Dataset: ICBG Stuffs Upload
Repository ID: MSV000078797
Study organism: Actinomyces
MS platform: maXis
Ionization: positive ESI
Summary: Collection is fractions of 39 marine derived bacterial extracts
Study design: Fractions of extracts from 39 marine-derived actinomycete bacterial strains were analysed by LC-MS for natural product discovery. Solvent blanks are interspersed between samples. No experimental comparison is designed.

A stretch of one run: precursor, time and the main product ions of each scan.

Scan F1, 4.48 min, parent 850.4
big peaks, over 30%	365.2,422.2,583.3
mid-size peaks, 10 to 30%	116.1,148.4,171.1,173.1,183.2,211.1,271.2,291.3,312.1,337.2,338.2,366.2,384.2,535.3,553.3,556.3,766.4,804.5,847.9

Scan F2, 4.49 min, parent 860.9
big peaks, over 30%	169.1,266.1,305.1,325.2,337.2,381.2,384.2,422.2,496.2,575.3,594.2,618.3,756.4,767.4,795.3,858.9,859.3,860.9
mid-size peaks, 10 to 30%	100.0,264.6,594.3,766.4

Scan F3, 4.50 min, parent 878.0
big peaks, over 30%	143.1,337.2,365.2,394.2,422.2,423.2,610.3
mid-size peaks, 10 to 30%	117.7,156.1,250.2,252.1,267.1,281.1,302.2,312.1,312.2,366.2,486.7,580.3,610.8,673.8,773.9

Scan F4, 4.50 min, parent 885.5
big peaks, over 30%	266.1,268.2,270.7,298.2,337.2,422.2,518.3,535.3,686.3,759.9,812.4,853.0,857.4
mid-size peaks, 10 to 30%	268.3,349.2,421.2,423.2,474.2,618.4,618.8,711.3,885.8

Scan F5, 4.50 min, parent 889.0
big peaks, over 30%	422.2,888.9
mid-size peaks, 10 to 30%	143.1,145.1,169.1,229.2,265.1,266.1,283.1,337.2,365.2,367.2,405.3,423.2,442.3,546.8,630.3,673.4,780.2,821.5,853.4,857.5

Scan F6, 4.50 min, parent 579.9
big peaks, over 30%	112.1,116.1,127.1,145.1,153.1,173.1,201.1,202.1,231.6,247.6,287.6,296.1,302.6,317.1,372.7,383.7,414.6,416.1,451.2,452.9,505.7,520.2

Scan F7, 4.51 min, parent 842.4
big peaks, over 30%	254.2,337.2,338.2,422.2,423.2,751.5
mid-size peaks, 10 to 30%	46.2,122.0,153.0,195.2,224.1,243.1,266.1,332.6,365.2,366.2,433.2,574.8,575.3,575.3,751.4,839.9

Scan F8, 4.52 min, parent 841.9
big peaks, over 30%	266.1,337.2,365.2,366.2,422.2
mid-size peaks, 10 to 30%	71.1,129.1,130.1,150.0,165.7,169.1,171.1,184.7,197.1,287.1,323.7,352.1,394.2,395.2,574.8,750.4,840.4

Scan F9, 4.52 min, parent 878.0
big peaks, over 30%	155.1,266.1,337.2,422.2,610.3
mid-size peaks, 10 to 30%	128.9,169.1,171.1,188.1,197.1,257.2,266.1,319.1,338.2,365.2,366.2,394.2,423.2,535.3,580.7,610.8,783.4

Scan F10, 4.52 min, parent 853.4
big peaks, over 30%	422.2,750.4,853.4
mid-size peaks, 10 to 30%	88.9,183.1,201.1,266.1,279.1,339.2,353.2,365.2,394.3,507.3,530.3,558.8,567.8,582.8,611.3,766.4,797.5,812.4,851.9

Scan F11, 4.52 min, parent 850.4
big peaks, over 30%	170.1,266.1,286.1,337.2,338.2,353.2,365.2,365.2,394.2,395.2,422.2,423.2,569.3,579.7,582.8,583.2,583.3,750.4,751.4,767.4,812.4,813.4

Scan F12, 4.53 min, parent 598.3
big peaks, over 30%	58.9,127.1,197.1,201.1,212.1,232.6,243.1,293.1,295.2,337.2,396.2,396.8,398.7,417.8,437.2,454.2,470.2,480.8,486.2,486.8,529.2,584.8

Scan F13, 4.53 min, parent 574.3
big peaks, over 30%	116.1,171.1,190.1,197.1,201.1,266.1,302.6,308.7,316.2,321.1,359.2,372.7,401.7,408.9,414.7,415.2,421.7,486.2,511.4,535.2,564.3,571.8

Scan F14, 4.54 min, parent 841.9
big peaks, over 30%	169.1,171.1,198.6,211.2,266.1,337.2,365.2,394.2,422.2,423.2,424.2,535.3,537.3,574.8,575.3
mid-size peaks, 10 to 30%	165.0,196.0,338.2,399.2,488.8,574.1,574.8

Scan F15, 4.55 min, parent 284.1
big peaks, over 30%	85.0,130.1,131.1
mid-size peaks, 10 to 30%	58.3,68.4,104.0,134.9,150.0,164.9,168.1,170.1,180.9,185.9,187.9,199.1,199.1,212.9,218.9,235.0,242.9,248.9,253.0

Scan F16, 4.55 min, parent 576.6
big peaks, over 30%	70.4,114.1,116.1,117.1,136.1,169.1,173.1,252.1,252.2,266.1,287.1,320.7,372.2,415.2,421.7,426.2,427.7,437.2,441.2,450.2,450.7,564.3

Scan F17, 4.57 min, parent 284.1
big peaks, over 30%	130.1
mid-size peaks, 10 to 30%	60.0,72.8,78.5,110.2,115.2,131.1,142.0,142.1,170.1,182.9,187.0,196.1,196.4,199.9,204.9,230.9,233.9,237.1,251.0,260.9,264.6

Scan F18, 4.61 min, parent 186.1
big peaks, over 30%	45.9,89.9,98.0,101.0,107.0,108.5,116.0,120.9,121.1,125.0,127.9,134.0,134.9,135.5,139.0,155.0,158.0,167.0,175.0
mid-size peaks, 10 to 30%	84.5,123.0,126.0

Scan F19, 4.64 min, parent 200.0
big peaks, over 30%	122.9,139.0,141.0,153.0,157.0,157.0
mid-size peaks, 10 to 30%	64.6,72.0,84.4,89.0,98.0,101.0,103.1,109.3,116.9,140.0,158.0,159.0,175.0,177.0,193.0,200.1

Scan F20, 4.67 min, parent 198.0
big peaks, over 30%	121.0,141.0,157.0,169.0,175.0,193.0
mid-size peaks, 10 to 30%	49.1,51.6,63.0,64.1,69.3,91.6,98.1,114.0,116.9,117.2,123.0,132.9,139.0,148.9,177.0,183.1

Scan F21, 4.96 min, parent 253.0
big peaks, over 30%	198.9,216.9,235.0
mid-size peaks, 10 to 30%	57.9,68.5,71.0,110.1,116.9,141.1,165.9,166.9,167.9,181.9,183.9,199.4,200.9,209.1,212.5,217.9,227.5,238.9,253.0

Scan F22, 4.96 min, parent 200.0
big peaks, over 30%	53.8,93.9,121.0,122.0,139.0,139.9,140.0,141.0,150.0,157.0,157.0,159.0,175.0,177.0,195.0,200.0
mid-size peaks, 10 to 30%	96.0,112.9,117.0,120.6,127.0,158.0

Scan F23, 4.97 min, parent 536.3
big peaks, over 30%	103.4,143.1,148.0,270.0,277.2,315.2,317.2,340.9,367.2,368.6,399.1,411.3,413.1,415.8,427.8,442.3,460.9,470.3,470.6,500.2,501.2,506.3

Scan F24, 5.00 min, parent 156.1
big peaks, over 30%	86.0,98.0,107.0,116.0,116.9,125.0,134.0,134.5,134.9,143.0,152.9
mid-size peaks, 10 to 30%	104.9,107.5,130.0,135.9,139.0

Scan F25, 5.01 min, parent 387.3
big peaks, over 30%	178.1,205.1
mid-size peaks, 10 to 30%	46.5,62.4,85.5,125.3,125.9,132.0,133.1,140.3,203.1,206.1,216.0,230.9,272.9,275.1,276.1,280.9,292.9,316.4,371.2,371.8

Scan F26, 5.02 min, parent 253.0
big peaks, over 30%	198.9,208.9,234.9,235.9
mid-size peaks, 10 to 30%	75.7,121.1,131.1,138.0,156.9,168.9,172.9,180.9,193.4,200.1,201.0,203.9,205.0,210.0,216.9,237.0,240.4,253.0

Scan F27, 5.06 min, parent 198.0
big peaks, over 30%	122.9,139.0,157.0,159.0,175.0
mid-size peaks, 10 to 30%	50.7,62.0,91.0,100.5,103.8,107.0,117.0,121.0,123.0,139.9,140.3,141.0,151.0,153.0,163.9,177.0,194.9

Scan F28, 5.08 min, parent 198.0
big peaks, over 30%	121.0,139.0,141.0,157.0,159.0,175.0,176.0,177.0
mid-size peaks, 10 to 30%	53.9,59.0,68.2,78.7,122.9,134.9,136.6,136.9,140.6,144.4,153.0,158.0,180.9,184.1

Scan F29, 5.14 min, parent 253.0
big peaks, over 30%	63.2,94.6,95.2,105.8,125.9,139.0,140.9,160.9,173.1,181.9,182.0,182.9,184.1,189.0,198.9,199.9,209.9,216.9,222.9,235.0,235.9,236.0

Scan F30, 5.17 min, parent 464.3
big peaks, over 30%	55.1,131.1,157.1,164.1,169.1,175.1,177.1,179.1,194.1,201.2,223.1,225.2,227.1,235.1,239.2,254.2,287.6,293.2,298.1,302.2,335.2,340.2

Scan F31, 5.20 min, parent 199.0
big peaks, over 30%	138.9,139.0,141.0,141.6,159.0,175.0
mid-size peaks, 10 to 30%	85.8,121.0,121.2,133.1,139.0,139.9,143.0,143.9,150.9,153.8,157.0,158.0,177.0,177.0,193.1,194.0

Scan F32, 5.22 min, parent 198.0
big peaks, over 30%	121.0,122.9,139.0,157.0,159.0,175.0
mid-size peaks, 10 to 30%	49.7,58.6,96.7,98.0,102.4,121.0,124.0,140.0,141.0,152.9,157.7,161.8,164.0,176.0,177.0,193.1

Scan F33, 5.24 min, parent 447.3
big peaks, over 30%	139.4,142.9,148.0,188.2,229.1,243.1,243.9,286.8,326.8,345.2,367.5,374.3,385.9,413.5,447.3
mid-size peaks, 10 to 30%	125.2,227.1,322.9,323.2,359.9,374.4,385.8

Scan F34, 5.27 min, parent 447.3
big peaks, over 30%	286.5,348.1,379.3,395.9,447.3
mid-size peaks, 10 to 30%	81.4,240.0,298.5,299.5,307.9,326.4,355.2,360.9,373.2,378.8,393.0,393.7,412.9,416.9,417.1,420.2,447.3

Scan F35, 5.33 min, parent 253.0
big peaks, over 30%	198.9,199.0,214.9,216.9,217.9,229.9,234.9,239.9
mid-size peaks, 10 to 30%	76.6,128.9,163.5,165.6,177.9,185.9,194.9,199.9,200.9,209.9,212.9,236.9,252.9,252.9

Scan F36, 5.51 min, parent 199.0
big peaks, over 30%	123.0,138.9,151.0,157.0,159.0,175.0,175.0
mid-size peaks, 10 to 30%	88.7,121.0,129.0,129.0,139.0,139.0,139.9,141.0,147.5,153.6,156.0,159.8,167.1,168.9,194.9

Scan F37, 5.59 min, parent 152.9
big peaks, over 30%	116.9,125.0

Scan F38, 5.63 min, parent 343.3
big peaks, over 30%	95.1,110.1,240.2,241.2,241.9
mid-size peaks, 10 to 30%	61.8,75.9,153.5,161.8,183.2,186.5,195.9,206.1,235.0,237.1,240.0,240.2,248.9,266.3,284.9,286.9,329.9

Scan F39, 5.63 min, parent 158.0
big peaks, over 30%	98.0,98.5,106.9,107.0,116.5,116.9,121.0,125.0,134.0,134.9,151.0
mid-size peaks, 10 to 30%	69.4,125.3,150.4

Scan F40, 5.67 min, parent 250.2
big peaks, over 30%	99.0,119.0,121.0,121.1,132.9,135.6,150.1,160.4,185.0,185.0,196.9,197.4,198.9,203.9,216.9,233.1,235.0
mid-size peaks, 10 to 30%	139.0,158.8,167.9,197.7,200.8

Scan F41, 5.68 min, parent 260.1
big peaks, over 30%	55.0,99.0,119.0,134.9,191.9,198.9,200.9,203.0,216.9,234.9
mid-size peaks, 10 to 30%	135.7,148.8,159.0,164.9,169.0,187.8,202.9,212.9,218.9,218.9,220.0,221.0

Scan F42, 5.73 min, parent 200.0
big peaks, over 30%	121.0,122.9,139.0,153.0,157.0,175.0
mid-size peaks, 10 to 30%	92.6,94.6,94.9,97.3,109.1,121.0,132.0,140.0,141.0,156.1,156.8,159.0,166.9,176.0,179.0,200.2

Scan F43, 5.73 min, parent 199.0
big peaks, over 30%	121.0,122.9,139.0,157.0,159.0,177.0
mid-size peaks, 10 to 30%	75.1,96.6,117.2,127.2,130.0,133.1,134.9,138.1,141.0,151.0,158.0,161.0,162.9,175.0,177.0,194.0

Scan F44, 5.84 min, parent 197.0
big peaks, over 30%	68.1,120.9,134.9,139.0,153.0,157.0,175.0,177.0
mid-size peaks, 10 to 30%	51.1,63.6,95.8,116.9,122.9,131.9,139.0,140.0,141.0,147.6,150.9,159.0,171.7,175.0

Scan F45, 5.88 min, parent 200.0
big peaks, over 30%	127.6,138.9,139.0,141.0,157.0,159.0,159.8,177.0
mid-size peaks, 10 to 30%	60.5,66.0,118.9,121.0,121.0,121.9,124.9,143.0,149.0,155.0,158.0,159.0,169.0,173.0

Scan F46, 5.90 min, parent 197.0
big peaks, over 30%	60.1,88.2,91.8,120.9,138.7,138.9,139.0,157.0,159.0,166.0,175.0,194.9
mid-size peaks, 10 to 30%	62.0,71.2,116.9,122.0,122.9,139.0,139.9,164.0,177.0,184.1

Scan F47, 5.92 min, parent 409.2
big peaks, over 30%	409.2
mid-size peaks, 10 to 30%	114.4,125.0,271.9,283.6,289.1,301.1,304.1,318.9,323.9,409.2
small peaks, up to 10%	85.4,144.9,176.9,210.9,287.0,296.8,314.8,321.2,327.4,331.9,368.9

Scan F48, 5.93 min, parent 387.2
big peaks, over 30%	103.1,105.1,121.1
mid-size peaks, 10 to 30%	61.2,64.1,64.3,69.4,72.4,86.8,93.1,94.9,104.9,106.1,111.0,119.1,159.9,183.0,205.0,215.9,257.1,265.4,358.9

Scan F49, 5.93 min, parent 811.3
big peaks, over 30%	425.1,426.1
mid-size peaks, 10 to 30%	427.1
small peaks, up to 10%	77.5,173.9,196.9,266.7,287.7,290.9,331.1,347.5,382.8,413.8,417.2,424.9,427.2,428.1,428.2,706.4,717.7

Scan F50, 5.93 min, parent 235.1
big peaks, over 30%	55.5,93.1,94.1,96.0,96.3,105.1,111.0,121.1,127.0,132.6,137.6,141.0,147.0,159.0,178.9,198.9,200.9,202.0,210.5,216.9,227.8
mid-size peaks, 10 to 30%	105.1

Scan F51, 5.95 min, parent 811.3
big peaks, over 30%	425.1
mid-size peaks, 10 to 30%	426.1,427.1
small peaks, up to 10%	425.2,428.1

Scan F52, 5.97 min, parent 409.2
big peaks, over 30%	409.2
mid-size peaks, 10 to 30%	105.1,145.0,278.9,289.1,321.9
small peaks, up to 10%	93.1,113.0,133.0,147.1,157.2,170.0,177.4,183.9,197.1,232.9,256.9,278.9,290.1,314.9,326.8,408.9

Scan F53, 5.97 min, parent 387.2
big peaks, over 30%	105.1,291.9
mid-size peaks, 10 to 30%	57.2,79.9,91.0,103.1,104.8,106.1,121.1,161.1,201.0,214.9,221.0,253.1,272.9,274.8,274.9,312.2,317.3,328.9,368.9,372.1

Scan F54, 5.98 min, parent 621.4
big peaks, over 30%	409.2,621.4
mid-size peaks, 10 to 30%	97.0,135.4,161.0,189.0,252.1,357.1,386.5,393.2,410.2,411.8,422.8,435.0,459.0,462.3,468.8,484.0,499.3,543.8,619.2,619.4

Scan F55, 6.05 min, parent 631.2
big peaks, over 30%	409.2
mid-size peaks, 10 to 30%	107.1,231.1,288.9,291.2,313.1,318.6,344.2,388.3,407.2,407.2,410.2,410.2,411.2,412.2,440.3,442.8,498.2,502.8,521.0,548.7,563.4

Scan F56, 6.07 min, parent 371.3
big peaks, over 30%	119.0,145.1,195.1,267.8,268.3,270.9,316.1,328.8,346.9
mid-size peaks, 10 to 30%	76.2,181.1,227.4,261.1,261.4,269.3,272.9,293.1,300.2,300.4,313.2,353.0,354.9

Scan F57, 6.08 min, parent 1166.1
big peaks, over 30%	75.4,94.9,177.0,214.9,245.1,246.1,284.2,411.8,693.2,770.7,772.7,784.7,922.6,972.3
mid-size peaks, 10 to 30%	357.9,741.6,778.7,944.0,986.5,1025.5,1043.7,1072.5

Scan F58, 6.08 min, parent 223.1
big peaks, over 30%	60.2,71.3,121.0,149.0,150.0
mid-size peaks, 10 to 30%	54.1,93.0,116.9,121.0,122.9,132.8,134.9,148.9,151.0,166.0,171.0,177.0,179.0,197.0,200.9,209.1,212.7

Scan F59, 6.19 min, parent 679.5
big peaks, over 30%	291.2,423.2,679.5
mid-size peaks, 10 to 30%	123.0,220.9,237.1,277.1,277.2,278.2,405.0,409.2,452.9,460.8,464.0,477.8,528.0,547.3,576.8,577.1,578.7,580.8,609.4

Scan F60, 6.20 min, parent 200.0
big peaks, over 30%	107.0,117.0,122.9,123.9,134.9,138.9,140.0,140.0,141.0,148.9,153.0,157.0,159.0,175.0,177.0,183.1,195.9
mid-size peaks, 10 to 30%	70.3,99.4,121.0,123.0,171.0
